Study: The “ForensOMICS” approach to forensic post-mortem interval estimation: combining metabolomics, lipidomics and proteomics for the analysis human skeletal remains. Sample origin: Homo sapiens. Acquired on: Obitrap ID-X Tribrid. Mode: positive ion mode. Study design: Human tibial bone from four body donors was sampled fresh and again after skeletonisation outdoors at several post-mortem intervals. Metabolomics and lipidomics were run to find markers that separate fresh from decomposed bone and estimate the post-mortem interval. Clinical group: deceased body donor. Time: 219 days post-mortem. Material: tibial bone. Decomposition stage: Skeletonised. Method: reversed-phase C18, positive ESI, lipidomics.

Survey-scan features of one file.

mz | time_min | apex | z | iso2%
994.7496 | 8.41 | 2.0e5 | - | -
695.1467 | 8.41 | 1.6e5 | - | -
727.6225 | 8.42 | 6.5e5 | 1 | -
670.6279 | 8.42 | 5.2e5 | 1 | -
648.5709 | 8.42 | 3.1e5 | - | -
856.6795 | 8.42 | 2.9e5 | 1 | -
966.3150 | 8.42 | 2.6e5 | - | -
727.5261 | 8.42 | 1.9e5 | - | -
828.6490 | 8.42 | 1.9e5 | - | -
765.5418 | 8.45 | 4.9e5 | 1 | -
531.3863 | 8.45 | 2.5e5 | - | -
720.6300 | 8.45 | 2.1e5 | - | -
651.4836 | 8.45 | 1.7e5 | 2 | -
632.5967 | 8.45 | 7.0e5 | 1 | -
725.5506 | 8.45 | 6.3e5 | 1 | -
758.5142 | 8.45 | 4.7e5 | 1 | -
772.6792 | 8.45 | 3.0e5 | 1 | -
717.5896 | 8.45 | 2.9e5 | 1 | -
554.5501 | 8.45 | 2.9e5 | - | -
774.6942 | 8.45 | 2.3e5 | - | -
859.1018 | 8.45 | 2.2e5 | - | -
674.5004 | 8.45 | 1.8e5 | - | -
743.5602 | 8.46 | 6.0e5 | 1 | -
534.0519 | 8.46 | 5.6e5 | - | -
568.7341 | 8.46 | 4.7e5 | - | -
794.6067 | 8.46 | 3.3e5 | 1 | -
506.3923 | 8.46 | 3.0e5 | - | -
409.3716 | 8.46 | 2.8e5 | - | -
672.5901 | 8.46 | 2.8e5 | - | -
909.6210 | 8.46 | 2.5e5 | - | -
990.1766 | 8.46 | 2.2e5 | - | -
731.5374 | 8.46 | 2.1e5 | - | -
558.4468 | 8.46 | 1.7e5 | - | -
642.1110 | 8.47 | 2.1e5 | - | -
431.3875 | 8.48 | 2.4e5 | - | -
711.6270 | 8.50 | 2.2e5 | - | -
568.4003 | 8.53 | 5.4e5 | - | -
745.6525 | 8.53 | 4.8e5 | - | -
613.0944 | 8.53 | 1.8e5 | - | -
610.5399 | 8.53 | 1.7e5 | - | -
542.3985 | 8.54 | 6.9e5 | - | -
721.5729 | 8.54 | 6.7e5 | 1 | -
519.3765 | 8.54 | 3.8e5 | - | -
593.5971 | 8.54 | 3.4e5 | - | -
666.6389 | 8.54 | 3.0e5 | 1 | -
536.4033 | 8.54 | 3.0e5 | - | -
742.6337 | 8.54 | 2.8e5 | - | -
612.6084 | 8.54 | 2.0e5 | - | -
836.6138 | 8.55 | 4.7e5 | 1 | -
761.6516 | 8.55 | 2.2e5 | - | -
756.6348 | 8.55 | 2.2e5 | 1 | -
696.6490 | 8.56 | 2.3e5 | - | -
627.4355 | 8.56 | 1.9e5 | - | -
543.4012 | 8.57 | 3.7e5 | - | -
676.4782 | 8.57 | 2.5e5 | - | -
503.5296 | 8.57 | 2.0e5 | - | -
580.5656 | 8.57 | 1.7e5 | - | -
584.5604 | 8.57 | 1.6e5 | - | -
636.5549 | 8.58 | 5.6e5 | 1 | -
539.3834 | 8.58 | 3.8e5 | - | -
788.6729 | 8.58 | 1.9e5 | 1 | -
641.5105 | 8.58 | 1.9e5 | - | -
808.6647 | 8.58 | 1.9e5 | - | -
441.2974 | 8.58 | 1.8e5 | - | -
500.3882 | 8.59 | 3.8e5 | - | -
931.6340 | 8.59 | 3.0e5 | - | -
611.6075 | 8.59 | 2.5e5 | - | -
642.5140 | 8.59 | 2.4e5 | - | -
575.4120 | 8.59 | 2.4e5 | - | -
514.3754 | 8.59 | 2.3e5 | - | -
792.6695 | 8.59 | 1.8e5 | - | -
463.3428 | 8.59 | 1.8e5 | - | -
577.4137 | 8.59 | 1.7e5 | - | -
504.3669 | 8.59 | 1.6e5 | 3 | -
832.6793 | 8.60 | 4.9e5 | - | -
831.6933 | 8.60 | 4.0e5 | - | -
628.5863 | 8.60 | 2.4e5 | - | -
740.6403 | 8.60 | 1.9e5 | - | -
767.6581 | 8.60 | 1.7e5 | - | -
453.3979 | 8.61 | 2.7e5 | - | -
875.6858 | 8.61 | 2.5e5 | - | -
610.5790 | 8.61 | 1.8e5 | - | -
532.5294 | 8.61 | 1.6e5 | - | -
734.5680 | 8.62 | 7.4e5 | 1 | -
590.5476 | 8.62 | 4.8e5 | - | -
519.7108 | 8.62 | 2.3e5 | - | -
520.3323 | 8.62 | 2.0e5 | - | -
771.5520 | 8.62 | 1.8e5 | - | -
492.8650 | 8.62 | 1.7e5 | - | -
505.8909 | 8.63 | 7.4e5 | - | -
607.4287 | 8.63 | 6.4e5 | - | -
554.4253 | 8.63 | 4.4e5 | - | -
422.3478 | 8.63 | 4.2e5 | - | -
532.3844 | 8.63 | 4.1e5 | - | -
558.4160 | 8.63 | 3.8e5 | - | -
620.4364 | 8.63 | 3.5e5 | - | -
651.4545 | 8.63 | 3.5e5 | - | -
619.6128 | 8.63 | 3.3e5 | - | -
572.9326 | 8.63 | 3.1e5 | - | -
524.4516 | 8.63 | 3.1e5 | - | -
423.3877 | 8.63 | 2.9e5 | - | -
728.6253 | 8.63 | 2.4e5 | - | -
833.6814 | 8.63 | 2.2e5 | 1 | -
550.9193 | 8.63 | 2.1e5 | - | -
582.5929 | 8.63 | 1.9e5 | - | -
510.3654 | 8.63 | 1.8e5 | - | -
514.4215 | 8.63 | 1.8e5 | - | -
642.6021 | 8.63 | 1.7e5 | - | -
661.4877 | 8.63 | 1.7e5 | - | -
695.4806 | 8.63 | 1.7e5 | - | -
461.3635 | 8.63 | 1.6e5 | - | -
469.3606 | 8.64 | 3.2e5 | - | -
989.6764 | 8.64 | 1.7e5 | - | -
539.7177 | 8.65 | 2.5e5 | - | -
464.3732 | 8.67 | 5.8e5 | - | -
705.0114 | 8.67 | 5.7e5 | - | -
844.6425 | 8.67 | 3.4e5 | 1 | -
967.6623 | 8.67 | 2.2e5 | - | -
379.3614 | 8.67 | 2.1e5 | - | -
848.5909 | 8.67 | 1.8e5 | - | -
727.6227 | 8.68 | 4.5e5 | - | -
574.5545 | 8.68 | 4.1e5 | 1 | -
614.5469 | 8.68 | 3.5e5 | 1 | -
746.6623 | 8.68 | 2.8e5 | - | -
472.3935 | 8.68 | 2.5e5 | - | -
641.7767 | 8.68 | 2.3e5 | 3 | -
583.7437 | 8.68 | 2.2e5 | - | -
813.6824 | 8.68 | 2.2e5 | - | -
1126.8284 | 8.68 | 2.1e5 | - | -
656.4534 | 8.68 | 1.9e5 | - | -
602.4724 | 8.68 | 1.8e5 | - | -
514.8778 | 8.68 | 1.8e5 | - | -
748.5687 | 8.68 | 1.7e5 | - | -
542.4245 | 8.68 | 1.6e5 | - | -
580.5654 | 8.69 | 4.3e5 | - | -
822.5717 | 8.69 | 3.6e5 | - | -
531.3862 | 8.69 | 3.1e5 | - | -
800.6149 | 8.69 | 2.9e5 | 1 | -
491.4248 | 8.69 | 2.1e5 | - | -
761.5817 | 8.69 | 1.9e5 | - | -
733.5886 | 8.70 | 6.7e5 | 1 | -
675.5851 | 8.70 | 4.6e5 | - | -
865.5943 | 8.70 | 4.4e5 | - | -
676.5880 | 8.70 | 3.2e5 | - | -
746.5251 | 8.70 | 3.2e5 | - | -
487.3601 | 8.70 | 3.1e5 | - | -
598.4878 | 8.70 | 2.8e5 | - | -
598.4181 | 8.70 | 2.6e5 | - | -
564.0710 | 8.70 | 2.4e5 | - | -
508.4567 | 8.70 | 2.1e5 | - | -
881.1148 | 8.70 | 2.0e5 | - | -
685.5643 | 8.70 | 1.8e5 | - | -
745.5850 | 8.70 | 1.8e5 | - | -
630.4753 | 8.70 | 1.7e5 | - | -
674.5005 | 8.70 | 1.7e5 | - | -
558.4469 | 8.70 | 1.6e5 | - | -
619.4383 | 8.70 | 1.6e5 | - | -
730.5303 | 8.70 | 1.6e5 | - | -
453.3616 | 8.71 | 2.1e5 | - | -
507.3683 | 8.71 | 1.6e5 | - | -
578.7466 | 8.74 | 2.1e5 | - | -
699.5916 | 8.75 | 3.1e5 | 1 | -
733.6606 | 8.76 | 2.8e5 | - | -
514.3913 | 8.76 | 1.9e5 | - | -
550.4828 | 8.77 | 2.5e5 | - | -
578.5136 | 8.78 | 4.1e5 | 1 | -
747.6734 | 8.78 | 2.1e5 | - | -
691.5834 | 8.78 | 1.8e5 | - | -
772.5832 | 8.79 | 6.0e5 | 1 | 21
669.6018 | 8.79 | 4.3e5 | 1 | -
656.4532 | 8.80 | 2.1e5 | - | -
740.6378 | 8.80 | 2.1e5 | - | -
484.3808 | 8.80 | 1.9e5 | - | -
1038.7759 | 8.80 | 1.7e5 | - | -
607.7633 | 8.81 | 4.1e5 | - | -
665.7962 | 8.81 | 3.0e5 | - | -
594.9460 | 8.81 | 2.8e5 | - | -
514.4211 | 8.81 | 2.0e5 | - | -
686.6043 | 8.81 | 1.9e5 | - | -
730.4945 | 8.81 | 1.9e5 | - | -
729.6360 | 8.81 | 1.7e5 | - | -
646.6126 | 8.82 | 6.8e5 | 1 | -
600.5340 | 8.82 | 3.0e5 | - | -
709.6813 | 8.82 | 1.6e5 | 1 | -
662.5863 | 8.83 | 6.1e5 | 1 | -
552.5132 | 8.83 | 2.6e5 | - | -
718.5625 | 8.83 | 2.4e5 | - | -
752.5154 | 8.83 | 1.9e5 | - | -
553.5162 | 8.83 | 1.9e5 | - | -
463.3427 | 8.83 | 1.8e5 | - | -
590.5477 | 8.83 | 1.7e5 | - | -
788.6742 | 8.83 | 1.6e5 | - | -
369.3518 | 8.84 | 2.6e5 | - | -
492.8653 | 8.84 | 1.9e5 | - | -
712.6072 | 8.85 | 2.3e5 | - | -
972.7331 | 8.86 | 5.3e5 | 1 | -
725.6066 | 8.86 | 3.1e5 | 1 | -
739.6248 | 8.86 | 1.9e5 | - | -
749.6549 | 8.86 | 1.7e5 | - | -
802.6781 | 8.87 | 2.9e5 | 1 | -
713.6080 | 8.87 | 1.8e5 | - | -
522.4666 | 8.88 | 7.6e5 | 1 | -
586.5183 | 8.88 | 4.3e5 | 1 | -
738.6232 | 8.88 | 2.1e5 | - | -
610.6235 | 8.89 | 8.0e5 | 1 | -
712.5073 | 8.89 | 7.7e5 | - | -
766.6538 | 8.89 | 4.1e5 | 1 | -
585.5636 | 8.89 | 4.0e5 | - | -
620.5965 | 8.89 | 3.8e5 | - | -
801.6819 | 8.89 | 3.3e5 | - | -
539.7180 | 8.89 | 2.5e5 | - | -
627.1014 | 8.89 | 2.5e5 | - | -
749.5390 | 8.89 | 2.3e5 | - | -
582.5449 | 8.89 | 2.0e5 | - | -
727.5262 | 8.89 | 1.8e5 | - | -
845.0869 | 8.89 | 1.7e5 | - | -
771.5510 | 8.89 | 1.6e5 | - | -
584.5604 | 8.90 | 6.3e5 | - | -
539.5028 | 8.90 | 5.8e5 | 1 | -
651.7894 | 8.90 | 2.4e5 | - | -
764.6384 | 8.90 | 2.4e5 | 1 | -
587.5001 | 8.90 | 2.0e5 | - | -
485.3559 | 8.90 | 2.0e5 | - | -
946.7167 | 8.91 | 3.8e5 | 1 | -
700.6079 | 8.91 | 3.5e5 | - | -
932.1355 | 8.91 | 2.1e5 | - | -
378.3208 | 8.91 | 1.6e5 | - | -
729.6369 | 8.92 | 3.3e5 | - | -
724.6232 | 8.92 | 3.0e5 | - | -
828.6490 | 8.92 | 2.9e5 | - | -
606.5814 | 8.92 | 2.9e5 | 1 | -
600.4431 | 8.92 | 2.5e5 | - | -
793.6728 | 8.92 | 2.5e5 | - | -
745.5855 | 8.92 | 1.8e5 | - | -
854.6642 | 8.93 | 2.5e5 | - | -
680.8055 | 8.93 | 2.5e5 | - | -
378.3308 | 8.93 | 2.0e5 | - | -
622.7726 | 8.93 | 1.9e5 | - | -
695.1461 | 8.93 | 1.9e5 | - | -
1087.7359 | 8.93 | 1.6e5 | - | -
835.6654 | 8.96 | 6.4e5 | 1 | -
510.4359 | 8.96 | 6.3e5 | - | -
792.6694 | 8.96 | 4.3e5 | - | -
855.6662 | 8.96 | 2.5e5 | - | -
946.6535 | 8.96 | 2.0e5 | - | -
1038.7743 | 8.96 | 2.0e5 | - | -
580.5656 | 8.96 | 4.6e5 | 1 | -
721.6594 | 8.96 | 3.9e5 | 1 | -
585.4759 | 8.96 | 3.8e5 | - | -
642.6025 | 8.96 | 3.4e5 | - | -
480.3893 | 8.96 | 2.9e5 | - | -
856.6775 | 8.96 | 2.7e5 | - | -
729.5910 | 8.96 | 2.6e5 | - | -
777.5759 | 8.96 | 2.2e5 | - | -
1185.8459 | 8.96 | 2.2e5 | - | -
484.4112 | 8.96 | 2.0e5 | - | -
568.4411 | 8.96 | 1.8e5 | - | -
882.6953 | 8.96 | 1.8e5 | 1 | -
654.6025 | 8.97 | 8.0e5 | 1 | -
563.7369 | 8.97 | 5.7e5 | - | -
539.0491 | 8.97 | 5.2e5 | - | -
500.3788 | 8.97 | 2.1e5 | - | -
554.5494 | 8.97 | 1.8e5 | - | -
574.5550 | 8.98 | 7.2e5 | 1 | -
812.6601 | 8.98 | 2.5e5 | - | -
592.5654 | 8.98 | 1.7e5 | - | -
568.5655 | 8.99 | 7.9e5 | 1 | -
809.6497 | 8.99 | 3.3e5 | - | -
818.6846 | 8.99 | 2.9e5 | 1 | -
590.5480 | 8.99 | 1.9e5 | - | -
670.6492 | 9.02 | 5.1e5 | 1 | -
826.6751 | 9.02 | 4.2e5 | 1 | -
525.0428 | 9.02 | 1.7e5 | - | -
699.5914 | 9.03 | 4.4e5 | 1 | -
756.6336 | 9.03 | 3.7e5 | 1 | -
744.6490 | 9.03 | 3.2e5 | 1 | -
866.5980 | 9.03 | 1.9e5 | - | -
614.5463 | 9.03 | 1.9e5 | - | -
710.6154 | 9.03 | 1.6e5 | - | -
784.6636 | 9.04 | 3.2e5 | 1 | -
577.5653 | 9.04 | 2.7e5 | - | -
749.6037 | 9.04 | 2.2e5 | - | -
782.6851 | 9.04 | 1.8e5 | - | -
760.6948 | 9.04 | 1.8e5 | 1 | -
721.5732 | 9.05 | 2.1e5 | - | -
711.6257 | 9.06 | 2.2e5 | - | -
811.6840 | 9.06 | 1.9e5 | - | -
498.4301 | 9.06 | 1.7e5 | - | -
561.5710 | 9.07 | 6.3e5 | 1 | -
800.6612 | 9.07 | 3.8e5 | - | -
725.6077 | 9.07 | 3.2e5 | 1 | -
770.6637 | 9.07 | 2.8e5 | - | -
531.3863 | 9.07 | 2.2e5 | - | -
1071.7418 | 9.07 | 2.0e5 | - | -
782.6488 | 9.08 | 4.3e5 | 1 | -
613.0944 | 9.08 | 2.8e5 | - | -
747.6754 | 9.08 | 2.6e5 | - | -
737.6543 | 9.08 | 2.3e5 | - | -
748.6788 | 9.08 | 2.2e5 | 1 | -
519.7110 | 9.08 | 2.1e5 | - | -
860.7086 | 9.10 | 6.7e5 | 1 | -
824.6532 | 9.10 | 2.9e5 | 1 | -
510.0329 | 9.10 | 2.8e5 | - | -
668.6330 | 9.10 | 1.7e5 | - | -
604.5811 | 9.11 | 6.3e5 | 1 | -
569.4325 | 9.11 | 3.6e5 | - | -
493.5452 | 9.11 | 2.2e5 | - | -
680.8058 | 9.11 | 2.0e5 | - | -
646.4989 | 9.11 | 2.0e5 | - | -
698.6283 | 9.11 | 2.0e5 | 1 | -
779.5962 | 9.11 | 2.0e5 | - | -
565.5657 | 9.11 | 2.0e5 | - | -
708.6089 | 9.11 | 1.8e5 | - | -
739.6232 | 9.11 | 1.8e5 | - | -
463.3427 | 9.11 | 1.6e5 | - | -
531.4767 | 9.12 | 2.7e5 | - | -
419.3518 | 9.12 | 2.5e5 | - | -
731.6754 | 9.12 | 1.6e5 | - | -
475.4144 | 9.13 | 7.6e5 | 1 | -
756.6333 | 9.13 | 2.4e5 | - | -
514.4212 | 9.13 | 1.8e5 | - | -
617.5107 | 9.14 | 3.3e5 | 1 | -
844.7032 | 9.14 | 2.6e5 | 1 | -
887.5658 | 9.15 | 6.4e5 | 1 | 23
612.5553 | 9.15 | 5.6e5 | 1 | -
709.6118 | 9.15 | 4.6e5 | - | -
835.6188 | 9.15 | 3.1e5 | - | -
910.1231 | 9.15 | 2.2e5 | - | -
575.4123 | 9.15 | 1.9e5 | - | -
782.6851 | 9.15 | 1.8e5 | - | -
542.4243 | 9.15 | 1.7e5 | - | -
989.6761 | 9.15 | 1.6e5 | - | -
730.6673 | 9.16 | 2.5e5 | - | -
627.4357 | 9.16 | 2.0e5 | - | -
643.5262 | 9.17 | 3.1e5 | 1 | -
772.6798 | 9.18 | 7.8e5 | 1 | -
698.2542 | 9.18 | 2.6e5 | 1 | -
666.6029 | 9.18 | 1.8e5 | - | -
828.7572 | 9.18 | 1.8e5 | - | -
1170.8547 | 9.18 | 1.7e5 | - | -
726.6380 | 9.19 | 6.2e5 | - | -
621.7694 | 9.19 | 4.8e5 | - | -
612.4260 | 9.19 | 4.6e5 | - | -
568.4001 | 9.19 | 3.8e5 | - | -
808.6643 | 9.19 | 3.6e5 | 1 | -
903.5613 | 9.19 | 3.5e5 | 1 | -
637.1142 | 9.19 | 3.2e5 | - | -
504.3670 | 9.19 | 2.7e5 | - | -
754.6542 | 9.19 | 2.6e5 | - | -
698.6074 | 9.19 | 2.6e5 | - | -
642.4435 | 9.19 | 2.3e5 | - | -
931.6341 | 9.19 | 2.3e5 | - | -
836.6956 | 9.19 | 2.3e5 | - | -
656.7864 | 9.19 | 2.1e5 | - | -
686.5042 | 9.19 | 1.9e5 | - | -
531.3865 | 9.19 | 1.8e5 | - | -
525.0424 | 9.19 | 1.8e5 | - | -
748.5683 | 9.19 | 1.8e5 | - | -
686.4705 | 9.19 | 1.7e5 | - | -
634.6123 | 9.21 | 3.7e5 | - | -
909.6201 | 9.21 | 1.9e5 | - | -
784.6647 | 9.22 | 7.9e5 | 1 | -
1052.7672 | 9.22 | 5.6e5 | 1 | -
635.6172 | 9.22 | 2.7e5 | - | -
378.3238 | 9.23 | 4.6e5 | - | -
559.5095 | 9.24 | 3.6e5 | - | -
572.9326 | 9.24 | 2.4e5 | - | -
441.3293 | 9.24 | 1.7e5 | - | -
484.3810 | 9.24 | 1.7e5 | - | -
806.6464 | 9.24 | 1.6e5 | - | -
789.6830 | 9.25 | 5.7e5 | 1 | -
506.3921 | 9.25 | 2.4e5 | - | -
827.6980 | 9.27 | 5.3e5 | 1 | -
780.6695 | 9.27 | 3.3e5 | - | -
365.3205 | 9.27 | 1.9e5 | - | -
715.5430 | 9.27 | 1.9e5 | - | -
801.0608 | 9.27 | 1.6e5 | - | -
763.6196 | 9.28 | 4.9e5 | 1 | -
514.3753 | 9.28 | 1.9e5 | - | -
613.0948 | 9.28 | 1.8e5 | - | -
512.4451 | 9.28 | 1.6e5 | - | -
903.7158 | 9.29 | 1.7e5 | - | -
856.6789 | 9.30 | 5.7e5 | 1 | 26
702.6129 | 9.30 | 3.0e5 | - | -
828.6476 | 9.30 | 2.9e5 | - | -
746.6637 | 9.30 | 2.2e5 | - | -
758.6795 | 9.30 | 1.7e5 | - | -
616.5628 | 9.31 | 8.0e5 | 1 | -
670.6487 | 9.31 | 6.8e5 | 1 | -
709.6114 | 9.31 | 4.8e5 | 1 | -
531.5605 | 9.31 | 4.8e5 | 1 | -
640.6391 | 9.31 | 3.9e5 | 1 | -
668.6186 | 9.31 | 3.6e5 | 1 | -
729.6310 | 9.31 | 3.4e5 | - | -
701.6069 | 9.31 | 2.6e5 | - | -
701.6755 | 9.31 | 2.4e5 | - | -
804.6946 | 9.31 | 1.8e5 | - | -
384.2958 | 9.31 | 1.8e5 | - | -
639.6391 | 9.31 | 1.6e5 | - | -
628.6019 | 9.31 | 5.1e5 | 1 | -
